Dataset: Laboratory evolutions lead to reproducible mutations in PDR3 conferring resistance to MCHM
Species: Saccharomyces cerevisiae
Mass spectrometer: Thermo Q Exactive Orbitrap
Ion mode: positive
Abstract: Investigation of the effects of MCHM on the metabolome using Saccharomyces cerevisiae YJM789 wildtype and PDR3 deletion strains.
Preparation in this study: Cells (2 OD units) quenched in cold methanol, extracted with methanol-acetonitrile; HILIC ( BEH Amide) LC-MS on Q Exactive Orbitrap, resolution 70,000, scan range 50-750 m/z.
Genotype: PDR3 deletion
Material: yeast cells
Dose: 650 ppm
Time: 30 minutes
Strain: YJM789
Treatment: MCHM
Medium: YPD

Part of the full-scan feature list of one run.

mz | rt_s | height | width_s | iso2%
406.207 | 173 | 2.4e6 | 4 | -
81.521 | 173 | 2.2e6 | 14 | -
131.082 | 173 | 2.1e6 | 5 | -
426.720 | 173 | 1.8e6 | 5 | -
351.675 | 173 | 1.7e6 | 5 | -
343.677 | 173 | 1.6e6 | 4 | -
473.716 | 173 | 9.6e5 | 5 | -
524.763 | 173 | 9.0e5 | 4 | -
416.196 | 173 | 8.8e5 | 4 | -
195.603 | 173 | 7.0e5 | 10 | -
272.021 | 173 | 6.9e5 | 10 | -
246.109 | 173 | 4.8e5 | 4 | -
473.218 | 173 | 4.7e5 | 5 | -
118.078 | 173 | 4.5e5 | 3 | -
448.215 | 173 | 4.4e5 | 4 | -
182.976 | 173 | 3.1e5 | 4 | -
67.997 | 173 | 2.2e5 | 5 | -
409.188 | 174 | 2.4e6 | 5 | -
261.156 | 174 | 1.6e6 | 5 | -
532.268 | 174 | 1.3e6 | 4 | -
201.603 | 174 | 7.8e5 | 3 | -
262.122 | 174 | 7.6e5 | 4 | -
419.215 | 174 | 7.0e5 | 3 | -
396.412 | 174 | 7.0e5 | 3 | -
434.200 | 174 | 6.5e5 | 3 | -
380.684 | 174 | 5.9e5 | 4 | -
99.013 | 174 | 5.6e5 | 10 | -
344.667 | 174 | 5.1e5 | 4 | -
419.163 | 174 | 4.9e5 | 3 | -
230.612 | 174 | 4.8e5 | 6 | -
280.638 | 174 | 4.4e5 | 7 | -
292.534 | 174 | 3.9e5 | 13 | -
160.090 | 174 | 3.7e5 | 5 | -
588.275 | 174 | 3.0e5 | 4 | -
230.132 | 174 | 2.4e5 | 5 | -
498.741 | 175 | 1.3e6 | 4 | -
396.161 | 175 | 1.1e6 | 4 | -
146.087 | 175 | 1.0e6 | 3 | -
527.880 | 175 | 9.6e5 | 4 | -
340.471 | 175 | 9.2e5 | 4 | -
451.712 | 175 | 7.4e5 | 4 | -
252.127 | 175 | 5.1e5 | 7 | -
350.803 | 175 | 4.8e5 | 3 | -
166.600 | 175 | 4.4e5 | 6 | -
523.723 | 175 | 4.0e5 | 4 | -
137.988 | 175 | 3.6e5 | 22 | -
185.964 | 175 | 3.2e5 | 11 | -
154.985 | 175 | 2.9e5 | 4 | -
87.005 | 175 | 1.9e5 | 12 | -
547.766 | 176 | 2.4e6 | 4 | -
99.014 | 176 | 1.7e6 | 6 | -
88.510 | 176 | 1.4e6 | 12 | -
369.693 | 176 | 1.2e6 | 5 | -
462.863 | 176 | 9.9e5 | 3 | -
464.231 | 176 | 9.9e5 | 4 | -
437.699 | 176 | 9.5e5 | 5 | -
347.399 | 176 | 9.4e5 | 4 | -
365.671 | 176 | 9.3e5 | 5 | -
447.725 | 176 | 7.7e5 | 4 | -
117.028 | 176 | 5.0e5 | 12 | -
383.486 | 176 | 4.8e5 | 4 | -
359.522 | 176 | 4.5e5 | 13 | -
225.016 | 176 | 4.4e5 | 42 | -
118.526 | 176 | 3.7e5 | 12 | -
222.017 | 176 | 3.5e5 | 14 | -
234.132 | 176 | 2.8e5 | 23 | -
203.601 | 176 | 2.4e5 | 3 | -
131.975 | 176 | 2.3e5 | 20 | -
68.994 | 176 | 2.3e6 | 13 | -
309.646 | 176 | 2.3e6 | 4 | -
175.090 | 176 | 1.7e6 | 4 | -
589.794 | 176 | 1.7e6 | 4 | -
266.628 | 176 | 1.5e6 | 3 | -
183.986 | 176 | 7.3e5 | 22 | -
129.536 | 176 | 7.1e5 | 13 | -
205.017 | 176 | 6.9e5 | 13 | -
458.704 | 176 | 6.2e5 | 4 | -
411.505 | 176 | 4.9e5 | 3 | -
188.595 | 176 | 4.5e5 | 10 | -
163.991 | 176 | 4.0e5 | 10 | -
181.606 | 176 | 3.8e5 | 7 | -
308.881 | 176 | 3.6e5 | 3 | -
256.159 | 176 | 3.6e5 | 3 | -
182.977 | 176 | 3.5e5 | 8 | -
349.172 | 176 | 3.5e5 | 4 | -
282.911 | 176 | 3.2e5 | 24 | -
415.705 | 176 | 3.1e5 | 5 | -
266.640 | 176 | 3.0e5 | 5 | -
154.984 | 176 | 2.9e5 | 22 | -
199.009 | 176 | 2.7e5 | 11 | -
326.920 | 176 | 2.5e5 | 10 | -
215.980 | 176 | 2.0e5 | 6 | -
342.189 | 176 | 1.5e5 | 8 | -
110.017 | 177 | 1.9e6 | 10 | -
383.696 | 177 | 1.7e6 | 4 | -
327.141 | 177 | 1.6e6 | 4 | -
131.035 | 177 | 1.1e6 | 13 | -
279.648 | 177 | 9.0e5 | 4 | -
404.670 | 177 | 7.9e5 | 6 | -
512.247 | 177 | 7.1e5 | 3 | -
90.008 | 177 | 5.8e5 | 24 | -
335.156 | 177 | 5.2e5 | 3 | -
308.159 | 177 | 4.9e5 | 3 | -
431.189 | 177 | 4.1e5 | 4 | -
111.969 | 177 | 4.0e5 | 24 | -
214.779 | 177 | 3.7e5 | 4 | -
264.967 | 177 | 2.7e5 | 22 | -
193.930 | 177 | 2.7e5 | 22 | -
206.477 | 177 | 2.6e5 | 18 | -
155.987 | 177 | 2.5e5 | 22 | -
122.964 | 177 | 2.1e5 | 11 | -
123.081 | 177 | 2.1e5 | 11 | -
355.983 | 177 | 2.0e5 | 10 | -
202.995 | 177 | 1.5e5 | 8 | -
558.750 | 178 | 1.5e6 | 3 | -
718.825 | 178 | 1.2e6 | 4 | -
378.188 | 178 | 1.2e6 | 3 | -
329.163 | 178 | 1.2e6 | 4 | -
504.249 | 178 | 1.2e6 | 4 | -
497.525 | 178 | 8.1e5 | 4 | -
400.201 | 178 | 5.4e5 | 3 | -
243.018 | 178 | 4.6e5 | 22 | -
97.969 | 178 | 4.2e5 | 23 | -
157.006 | 178 | 4.1e5 | 20 | -
194.022 | 178 | 3.5e5 | 23 | -
89.504 | 178 | 2.9e5 | 21 | -
299.913 | 178 | 2.3e5 | 21 | -
489.704 | 178 | 2.0e5 | 3 | -
98.509 | 178 | 2.0e5 | 14 | -
184.990 | 178 | 1.9e5 | 10 | -
102.031 | 178 | 1.9e5 | 4 | -
364.342 | 178 | 1.7e5 | 19 | -
375.898 | 178 | 1.3e5 | 5 | -
90.508 | 179 | 2.2e6 | 10 | -
109.525 | 179 | 1.2e6 | 13 | -
234.948 | 179 | 1.1e6 | 22 | -
495.580 | 179 | 9.0e5 | 4 | -
365.180 | 179 | 9.0e5 | 3 | -
347.157 | 179 | 8.6e5 | 4 | -
472.228 | 179 | 7.9e5 | 3 | -
110.037 | 179 | 5.0e5 | 9 | -
514.742 | 179 | 4.7e5 | 3 | -
288.635 | 179 | 4.2e5 | 4 | -
377.659 | 179 | 4.1e5 | 4 | -
90.006 | 179 | 3.1e5 | 24 | -
153.501 | 179 | 2.4e5 | 21 | -
65.020 | 179 | 2.2e5 | 14 | -
153.011 | 179 | 2.0e5 | 63 | -
208.971 | 179 | 1.6e5 | 6 | -
248.649 | 179 | 1.4e5 | 4 | -
334.872 | 179 | 1.4e5 | 6 | -
114.968 | 179 | 1.2e5 | 6 | -
188.001 | 179 | 1.1e5 | 6 | -
138.495 | 180 | 1.5e6 | 23 | -
110.024 | 180 | 1.4e6 | 13 | -
607.775 | 180 | 9.8e5 | 3 | -
423.701 | 180 | 5.4e5 | 3 | -
330.670 | 180 | 3.9e5 | 3 | -
110.027 | 180 | 3.7e5 | 11 | -
154.997 | 180 | 2.4e5 | 10 | -
234.957 | 180 | 2.1e6 | 23 | -
544.747 | 180 | 1.4e6 | 3 | -
459.712 | 180 | 8.4e5 | 4 | -
275.974 | 180 | 6.0e5 | 23 | -
209.946 | 180 | 3.2e5 | 21 | -
295.151 | 180 | 3.0e5 | 3 | -
174.592 | 180 | 2.3e5 | 4 | -
127.039 | 180 | 1.9e5 | 11 | -
253.963 | 180 | 1.9e5 | 11 | -
61.034 | 180 | 1.1e5 | 6 | -
151.023 | 180 | 9.9e4 | 3 | -
141.091 | 180 | 9.9e4 | 4 | -
468.699 | 181 | 2.3e6 | 4 | -
500.912 | 181 | 1.3e6 | 3 | -
330.775 | 181 | 4.2e5 | 3 | -
242.983 | 181 | 1.9e5 | 10 | -
260.001 | 181 | 1.7e5 | 10 | -
167.982 | 181 | 1.4e5 | 7 | -
549.247 | 182 | 9.7e5 | 4 | -
256.645 | 182 | 8.2e5 | 3 | -
605.883 | 182 | 2.3e5 | 4 | -
262.173 | 182 | 1.8e5 | 15 | -
159.009 | 182 | 1.7e5 | 10 | -
100.076 | 182 | 1.3e5 | 5 | -
111.016 | 183 | 3.2e5 | 6 | -
120.081 | 183 | 1.3e5 | 6 | -
133.033 | 184 | 1.3e6 | 6 | -
405.727 | 184 | 1.3e6 | 4 | -
111.015 | 184 | 1.7e5 | 11 | -
265.112 | 184 | 1.4e5 | 9 | -
210.933 | 184 | 1.4e5 | 6 | -
199.181 | 184 | 1.2e5 | 4 | -
73.532 | 184 | 1.2e6 | 3 | -
395.855 | 184 | 9.4e5 | 3 | -
112.022 | 184 | 4.3e5 | 4 | -
131.528 | 184 | 2.6e5 | 4 | -
112.014 | 184 | 2.4e5 | 5 | -
491.547 | 185 | 9.1e5 | 4 | -
92.504 | 185 | 8.8e5 | 3 | -
213.135 | 185 | 3.5e5 | 11 | -
